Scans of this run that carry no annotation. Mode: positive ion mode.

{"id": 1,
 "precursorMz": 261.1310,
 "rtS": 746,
 "ms2": [[80.9456, 5], [82.9414, 4], [90.9747, 25], [216.0593, 5], [219.9915, 5], [220.1676, 5], [221.9725, 6], [228.8851, 6], [246.0670, 5], [261.1293, 100]]}

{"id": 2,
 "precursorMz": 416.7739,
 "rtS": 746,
 "ms2": [[80.9472, 100], [82.9454, 15], [107.9685, 13], [177.0124, 10], [184.8802, 10], [190.9000, 23], [266.8682, 12], [301.1328, 9], [414.2971, 12], [415.2552, 11]]}

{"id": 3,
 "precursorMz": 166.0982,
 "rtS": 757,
 "ms2": [[83.0562, 8], [109.0658, 9], [124.0871, 53], [125.0500, 14], [125.0698, 18], [166.0991, 100]]}

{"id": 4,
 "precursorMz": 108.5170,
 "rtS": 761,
 "ms2": [[80.9389, 43], [92.0520, 100]]}

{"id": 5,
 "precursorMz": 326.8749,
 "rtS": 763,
 "ms2": [[90.9756, 61], [158.9650, 100], [190.9044, 12], [233.8888, 16], [243.8866, 16], [251.9117, 10], [261.8978, 19], [263.8907, 17], [279.9030, 21], [286.8921, 12]]}

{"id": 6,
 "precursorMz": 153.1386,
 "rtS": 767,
 "ms2": [[152.1172, 23], [153.0675, 5], [153.1122, 27], [153.1382, 100]]}

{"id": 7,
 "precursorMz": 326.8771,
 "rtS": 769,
 "ms2": [[80.9480, 31], [90.9755, 100], [158.9484, 34], [158.9670, 66], [186.2209, 14], [233.8976, 25], [251.9112, 16], [261.8918, 43], [263.8989, 26], [279.9065, 32]]}

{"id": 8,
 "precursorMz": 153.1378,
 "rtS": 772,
 "ms2": [[129.9395, 2], [133.9304, 11], [153.1364, 100]]}

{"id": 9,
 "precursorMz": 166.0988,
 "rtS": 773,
 "ms2": [[80.9467, 10], [113.0371, 5], [120.0799, 6], [120.9305, 5], [120.9734, 6], [124.0866, 39], [125.0795, 9], [140.9566, 6], [149.0799, 9], [166.0992, 100]]}

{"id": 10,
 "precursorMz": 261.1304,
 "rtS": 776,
 "ms2": [[90.9758, 12], [115.0484, 7], [116.9694, 4], [176.0087, 9], [194.0096, 6], [194.8852, 4], [220.8661, 3], [256.8901, 6], [259.1198, 7], [261.1297, 100]]}

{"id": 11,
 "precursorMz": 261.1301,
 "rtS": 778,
 "ms2": [[90.9769, 7], [116.9708, 6], [135.0031, 14], [189.0925, 9], [192.1037, 8], [199.1390, 7], [227.0522, 7], [240.9974, 6], [245.0656, 6], [261.1331, 100]]}

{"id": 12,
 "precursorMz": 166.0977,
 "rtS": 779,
 "ms2": [[80.9517, 11], [124.0864, 64], [148.0847, 7], [150.0849, 10], [166.0986, 100]]}

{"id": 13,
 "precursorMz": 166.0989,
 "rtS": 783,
 "ms2": [[80.9462, 8], [84.0433, 6], [107.0038, 7], [124.0866, 24], [125.0815, 7], [148.0864, 9], [149.0903, 8], [150.0673, 7], [151.0149, 7], [166.1022, 100]]}

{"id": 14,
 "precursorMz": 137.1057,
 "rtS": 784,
 "ms2": [[117.9616, 8], [137.1075, 100]]}

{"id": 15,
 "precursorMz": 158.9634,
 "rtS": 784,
 "ms2": [[90.9749, 100], [134.1015, 8]]}

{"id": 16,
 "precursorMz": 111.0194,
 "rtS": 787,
 "ms2": [[79.0001, 64], [88.0050, 100], [97.0087, 40], [98.0145, 28], [106.0128, 57], [109.0159, 48]]}

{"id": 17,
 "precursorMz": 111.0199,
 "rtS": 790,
 "ms2": [[88.0058, 86], [97.0115, 62], [100.0098, 42], [106.0139, 100], [109.0156, 48]]}

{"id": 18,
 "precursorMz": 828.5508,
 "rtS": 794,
 "ms2": [[146.9802, 32], [164.1168, 7], [165.1118, 13], [166.0946, 8], [166.1331, 8], [645.4860, 24], [646.4901, 10], [769.4699, 22], [773.5124, 8], [828.5581, 100]]}

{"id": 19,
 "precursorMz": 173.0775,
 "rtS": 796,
 "ms2": [[113.0709, 5], [130.0586, 16], [173.0778, 100]]}

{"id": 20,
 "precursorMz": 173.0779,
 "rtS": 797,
 "ms2": [[130.0607, 11], [151.9429, 4], [173.0775, 100]]}

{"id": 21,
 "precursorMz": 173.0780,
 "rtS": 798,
 "ms2": [[86.0616, 5], [90.9747, 7], [130.0607, 22], [173.0769, 100]]}

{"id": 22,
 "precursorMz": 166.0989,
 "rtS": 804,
 "ms2": [[80.9466, 7], [102.9649, 7], [107.0599, 8], [123.0563, 11], [123.0955, 9], [124.0861, 43], [125.0738, 19], [148.0686, 12], [150.1131, 7], [166.0989, 100]]}

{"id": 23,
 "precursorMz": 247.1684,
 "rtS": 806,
 "ms2": [[80.9457, 24], [107.0655, 14], [124.0876, 100], [147.0115, 11], [160.1036, 12], [161.9660, 11], [179.9707, 14], [189.0559, 12], [227.0682, 16], [247.1709, 56]]}

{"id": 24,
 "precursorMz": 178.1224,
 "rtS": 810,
 "ms2": [[108.9656, 13], [119.0519, 22], [136.9288, 7], [153.9311, 7], [161.0751, 10], [162.0632, 10], [162.0922, 11], [178.1243, 100]]}

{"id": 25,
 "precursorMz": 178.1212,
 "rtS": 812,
 "ms2": [[119.0455, 10], [125.0778, 5], [136.0916, 7], [148.8583, 10], [153.9307, 8], [153.9794, 3], [161.1033, 5], [178.1241, 100]]}

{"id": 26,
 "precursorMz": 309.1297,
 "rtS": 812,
 "ms2": [[80.9478, 68], [82.9454, 14], [140.9054, 24], [165.0111, 14], [184.8854, 11], [185.0985, 12], [251.1558, 12], [270.0246, 14], [293.1250, 12], [309.1328, 100]]}

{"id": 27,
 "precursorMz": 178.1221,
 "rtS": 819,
 "ms2": [[91.0555, 11], [92.0552, 9], [104.9882, 10], [135.9239, 9], [137.0694, 8], [138.0561, 9], [138.9049, 10], [155.9325, 6], [172.9456, 5], [178.1248, 100]]}

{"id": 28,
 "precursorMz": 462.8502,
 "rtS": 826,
 "ms2": [[82.9427, 11], [90.9748, 39], [158.9637, 66], [162.9962, 16], [184.8855, 23], [218.9206, 18], [226.9500, 100], [304.9860, 11], [326.8077, 12], [336.9411, 12]]}

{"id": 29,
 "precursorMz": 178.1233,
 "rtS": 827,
 "ms2": [[91.0519, 10], [94.8983, 7], [109.9542, 5], [119.0489, 18], [131.0591, 8], [161.1033, 7], [178.1236, 100]]}

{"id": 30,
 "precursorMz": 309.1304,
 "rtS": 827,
 "ms2": [[80.9465, 5], [82.9393, 8], [140.9047, 10], [144.1085, 7], [152.0436, 9], [184.8936, 8], [185.0423, 6], [251.1570, 10], [307.1670, 8], [309.1336, 100]]}

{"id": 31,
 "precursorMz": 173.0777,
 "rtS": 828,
 "ms2": [[87.0433, 5], [90.9767, 6], [130.0605, 13], [173.0792, 100]]}

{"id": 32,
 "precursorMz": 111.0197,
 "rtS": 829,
 "ms2": [[88.0050, 100], [100.0113, 51]]}

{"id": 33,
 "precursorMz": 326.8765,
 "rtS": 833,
 "ms2": [[82.9460, 9], [90.9760, 54], [158.9638, 100], [184.1731, 7], [216.9284, 8], [261.8980, 9], [279.9048, 14], [281.9005, 9], [284.9165, 12], [302.7556, 8]]}

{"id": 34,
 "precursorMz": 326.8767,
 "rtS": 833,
 "ms2": [[90.9744, 63], [158.9625, 100], [159.9641, 21], [211.0201, 8], [216.1537, 9], [216.9273, 12], [263.8785, 8], [279.9047, 16], [281.9006, 9], [285.2936, 8]]}

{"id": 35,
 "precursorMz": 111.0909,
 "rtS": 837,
 "ms2": [[88.0064, 17], [111.0917, 100]]}

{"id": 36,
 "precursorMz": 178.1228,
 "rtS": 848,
 "ms2": [[104.9928, 13], [120.0002, 5], [150.1104, 14], [155.9291, 11], [178.1249, 100]]}

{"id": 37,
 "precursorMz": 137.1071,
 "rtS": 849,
 "ms2": [[80.9443, 13], [137.1065, 100]]}

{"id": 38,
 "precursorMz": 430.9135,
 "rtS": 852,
 "ms2": [[90.9711, 6], [138.9038, 6], [158.9633, 16], [159.9716, 8], [226.9498, 100], [227.0376, 6], [240.8553, 7], [248.9084, 6], [362.9255, 17], [429.2986, 11]]}

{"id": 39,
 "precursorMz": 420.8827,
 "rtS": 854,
 "ms2": [[80.9478, 36], [82.9437, 17], [90.9770, 18], [158.9672, 21], [184.8848, 12], [208.8907, 15], [216.9219, 100], [226.9550, 42], [353.8900, 12], [358.1788, 12]]}

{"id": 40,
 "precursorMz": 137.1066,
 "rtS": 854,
 "ms2": [[80.9463, 6], [137.1061, 100]]}

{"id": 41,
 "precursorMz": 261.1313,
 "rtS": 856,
 "ms2": [[90.9723, 7], [91.9768, 6], [177.0896, 6], [194.0127, 8], [202.0604, 6], [227.0663, 14], [233.8883, 11], [243.8873, 6], [247.0732, 7], [261.1287, 100]]}

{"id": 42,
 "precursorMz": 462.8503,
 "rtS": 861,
 "ms2": [[90.9750, 30], [91.0051, 9], [119.0086, 7], [135.0036, 8], [158.9636, 45], [226.9490, 100], [230.9958, 8], [298.0731, 9], [317.0658, 10], [394.8831, 7]]}

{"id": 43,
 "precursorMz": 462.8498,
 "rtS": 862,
 "ms2": [[90.9750, 13], [91.9809, 10], [158.9636, 58], [188.9104, 9], [216.9253, 21], [226.9503, 100], [267.0539, 12], [270.9820, 11], [294.9436, 10], [300.8246, 10]]}

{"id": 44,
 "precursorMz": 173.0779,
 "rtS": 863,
 "ms2": [[112.0500, 6], [131.0551, 9], [137.9213, 6], [173.0763, 100]]}

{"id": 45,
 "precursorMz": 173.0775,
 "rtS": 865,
 "ms2": [[113.0717, 6], [126.0870, 8], [130.0657, 19], [173.0785, 100]]}

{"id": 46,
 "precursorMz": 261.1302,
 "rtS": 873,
 "ms2": [[119.0483, 4], [125.0310, 6], [134.9972, 9], [147.0783, 6], [201.1024, 6], [204.0159, 5], [218.8604, 4], [222.8277, 5], [259.1623, 5], [261.1292, 100]]}

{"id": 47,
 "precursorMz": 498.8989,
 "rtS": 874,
 "ms2": [[90.9748, 32], [135.0044, 7], [158.9660, 16], [184.8895, 17], [226.9509, 100], [294.9371, 20], [298.9755, 9], [303.8473, 9], [320.8612, 10], [362.9232, 29]]}

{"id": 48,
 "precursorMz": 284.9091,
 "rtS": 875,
 "ms2": [[80.9470, 59], [82.9451, 29], [90.9769, 13], [118.9664, 14], [187.1259, 12], [216.9238, 100], [218.9146, 19], [251.9131, 11], [261.8893, 18], [283.1541, 17]]}

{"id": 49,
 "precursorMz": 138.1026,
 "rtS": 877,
 "ms2": [[96.0750, 8], [138.0988, 100]]}

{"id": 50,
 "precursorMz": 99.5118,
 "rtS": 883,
 "ms2": [[78.9910, 8], [79.9956, 6], [87.0051, 11], [88.0024, 23], [97.0088, 100], [98.0063, 21]]}

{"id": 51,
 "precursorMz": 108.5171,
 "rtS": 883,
 "ms2": [[87.0030, 71], [96.9009, 41], [96.9494, 16], [96.9960, 29], [97.0094, 39], [98.0133, 100], [100.0126, 47]]}

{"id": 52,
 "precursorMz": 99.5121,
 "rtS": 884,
 "ms2": [[74.9258, 6], [88.0045, 42], [91.0071, 7], [92.9462, 2], [97.0088, 100], [98.0065, 12]]}

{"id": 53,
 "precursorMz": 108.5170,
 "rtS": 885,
 "ms2": [[74.9352, 18], [88.0032, 56], [89.0079, 22], [92.9455, 10], [96.9503, 20], [97.0111, 90], [97.1314, 20], [98.0135, 100], [98.9486, 16], [106.0124, 26]]}

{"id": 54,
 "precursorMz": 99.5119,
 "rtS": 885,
 "ms2": [[74.9392, 3], [87.9760, 5], [88.0028, 25], [92.9448, 3], [96.0095, 9], [97.0094, 100], [97.1064, 2], [98.0064, 7]]}

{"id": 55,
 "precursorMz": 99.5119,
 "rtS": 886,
 "ms2": [[74.9358, 4], [78.9984, 4], [79.9949, 2], [87.0019, 5], [88.0038, 30], [89.0017, 6], [92.9472, 4], [97.0087, 100], [97.0496, 3], [98.0069, 5]]}

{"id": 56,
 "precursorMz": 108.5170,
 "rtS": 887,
 "ms2": [[77.9991, 17], [86.0077, 31], [87.0036, 45], [88.0056, 16], [95.0106, 24], [96.0087, 57], [97.0099, 24], [98.0132, 100], [99.0113, 17], [105.0091, 15]]}

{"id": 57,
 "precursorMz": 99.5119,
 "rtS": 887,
 "ms2": [[77.9972, 4], [78.9975, 3], [87.0039, 26], [88.0038, 38], [89.0026, 3], [90.9485, 4], [92.9462, 4], [96.0089, 33], [97.0092, 100], [98.0059, 10]]}

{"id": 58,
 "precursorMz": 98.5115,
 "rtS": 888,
 "ms2": [[78.9977, 12], [87.0032, 100], [87.0300, 7], [88.0023, 19], [88.9555, 10], [89.9791, 8], [90.9461, 10], [95.0109, 12], [96.0094, 90], [97.0088, 83]]}

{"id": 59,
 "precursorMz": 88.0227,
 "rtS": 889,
 "ms2": [[81.9981, 22], [86.0036, 100]]}

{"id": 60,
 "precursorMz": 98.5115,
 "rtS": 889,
 "ms2": [[77.9971, 5], [82.9953, 5], [87.0036, 100], [87.0272, 3], [88.0036, 5], [90.9509, 5], [93.1049, 2], [95.0090, 4], [96.0088, 89], [97.0088, 37]]}

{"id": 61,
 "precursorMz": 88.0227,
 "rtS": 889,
 "ms2": [[77.9987, 35], [86.0052, 100]]}

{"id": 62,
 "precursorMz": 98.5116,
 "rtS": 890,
 "ms2": [[77.9994, 1], [82.9970, 2], [86.0057, 3], [87.0036, 100], [87.9875, 2], [88.0543, 1], [90.9478, 2], [95.0104, 8], [96.0088, 80], [97.0098, 5]]}

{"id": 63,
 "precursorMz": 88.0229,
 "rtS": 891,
 "ms2": [[86.0044, 100]]}

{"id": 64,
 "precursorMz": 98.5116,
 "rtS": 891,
 "ms2": [[77.9984, 4], [86.0058, 12], [87.0040, 100], [89.0024, 2], [90.0070, 2], [90.9456, 5], [95.0104, 6], [96.0088, 84], [96.9479, 2], [97.0003, 2]]}

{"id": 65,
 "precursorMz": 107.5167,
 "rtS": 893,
 "ms2": [[86.0047, 100], [87.0039, 28], [88.9512, 26], [93.0218, 87], [95.0103, 51], [96.0075, 34], [98.8660, 43], [103.9993, 29], [104.0165, 30], [105.0274, 24]]}

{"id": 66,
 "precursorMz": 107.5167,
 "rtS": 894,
 "ms2": [[86.0061, 100], [87.0044, 13], [93.0197, 62], [95.0101, 37], [96.9843, 14], [97.9517, 15], [98.0128, 18], [104.0145, 17], [105.0139, 13], [105.9979, 18]]}

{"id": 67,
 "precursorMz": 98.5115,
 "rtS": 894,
 "ms2": [[77.9979, 10], [86.0059, 3], [86.9648, 1], [87.0035, 100], [90.0043, 1], [90.9458, 5], [95.0112, 5], [96.0091, 86], [96.0346, 2], [97.0106, 8]]}

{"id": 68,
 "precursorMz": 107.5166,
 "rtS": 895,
 "ms2": [[84.0148, 34], [86.0057, 26], [88.9539, 11], [93.0216, 47], [95.0116, 100], [96.0083, 33], [97.0109, 24], [98.9426, 12], [99.0862, 10], [105.0130, 32]]}

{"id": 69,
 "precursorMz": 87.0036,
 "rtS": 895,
 "ms2": [[84.0147, 19], [85.0058, 25], [87.0026, 100]]}

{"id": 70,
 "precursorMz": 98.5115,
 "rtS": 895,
 "ms2": [[77.9986, 5], [82.9962, 2], [86.0064, 11], [87.0035, 89], [90.0099, 1], [90.9474, 5], [95.0108, 11], [96.0088, 100], [97.0105, 5]]}

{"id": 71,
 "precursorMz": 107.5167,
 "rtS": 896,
 "ms2": [[75.0106, 27], [84.0170, 27], [86.0070, 100], [88.9533, 20], [93.0200, 60], [95.0123, 69], [95.9898, 19], [97.8568, 37], [104.0159, 49], [105.9957, 27]]}

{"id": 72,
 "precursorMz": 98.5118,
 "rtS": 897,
 "ms2": [[77.9985, 9], [82.9959, 1], [86.0066, 6], [87.0040, 100], [88.0024, 2], [90.9477, 6], [95.0116, 3], [96.0093, 47], [97.0091, 3]]}

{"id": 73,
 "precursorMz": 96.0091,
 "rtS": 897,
 "ms2": [[76.9338, 5], [76.9999, 5], [80.9407, 2], [81.9373, 2], [86.0066, 25], [87.0043, 100], [90.9481, 9], [93.0193, 3], [94.0128, 7], [96.0095, 33]]}

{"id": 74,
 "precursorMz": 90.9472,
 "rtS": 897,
 "ms2": [[77.9997, 8], [79.0177, 3], [81.9366, 5], [87.0039, 100], [88.0047, 4], [88.0238, 6], [89.0228, 5], [90.9472, 24]]}

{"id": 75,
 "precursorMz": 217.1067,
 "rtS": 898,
 "ms2": [[79.0205, 10], [133.9268, 8], [150.9710, 10], [159.9691, 7], [182.9326, 5], [195.0189, 11], [196.9587, 7], [203.9409, 5], [204.8873, 6], [217.1044, 100]]}

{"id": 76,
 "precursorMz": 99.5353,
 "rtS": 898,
 "ms2": [[77.9985, 9], [86.0064, 5], [87.0039, 100], [88.0029, 2], [90.9479, 11], [95.0117, 1], [96.0090, 52], [97.0096, 6], [97.9680, 3], [98.0073, 3]]}

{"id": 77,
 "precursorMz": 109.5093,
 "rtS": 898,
 "ms2": [[77.9985, 5], [86.0069, 6], [87.0039, 100], [88.0036, 3], [90.9469, 6], [95.0112, 3], [96.0091, 62], [97.0089, 4], [99.9471, 11], [105.0146, 5]]}

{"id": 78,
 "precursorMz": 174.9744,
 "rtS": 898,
 "ms2": [[90.9010, 22], [108.9159, 27], [114.9721, 27], [131.9285, 52], [149.9417, 48], [150.0158, 47], [151.9362, 25], [160.9872, 29], [172.9735, 34], [173.0783, 100]]}

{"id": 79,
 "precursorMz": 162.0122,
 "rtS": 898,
 "ms2": [[84.9581, 18], [97.9679, 100], [113.9625, 67], [115.9784, 54], [116.9750, 20], [131.9728, 55], [136.9518, 18], [141.9592, 28], [149.9823, 16], [159.9696, 44]]}

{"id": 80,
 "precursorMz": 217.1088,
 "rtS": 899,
 "ms2": [[77.0416, 8], [79.0203, 7], [118.9459, 7], [127.9510, 7], [133.9292, 13], [176.9842, 8], [178.9536, 8], [181.9540, 7], [194.9682, 7], [217.1059, 100]]}

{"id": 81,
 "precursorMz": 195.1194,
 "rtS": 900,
 "ms2": [[90.9496, 33], [108.9154, 32], [132.9602, 26], [152.9705, 29], [164.9863, 100], [170.9707, 41], [173.9840, 59], [178.9494, 26], [190.9657, 39], [192.9787, 26]]}

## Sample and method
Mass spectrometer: maXis
Sample: run type: pooled QC
Dataset: CalTech murine model autism study 1st set
Repository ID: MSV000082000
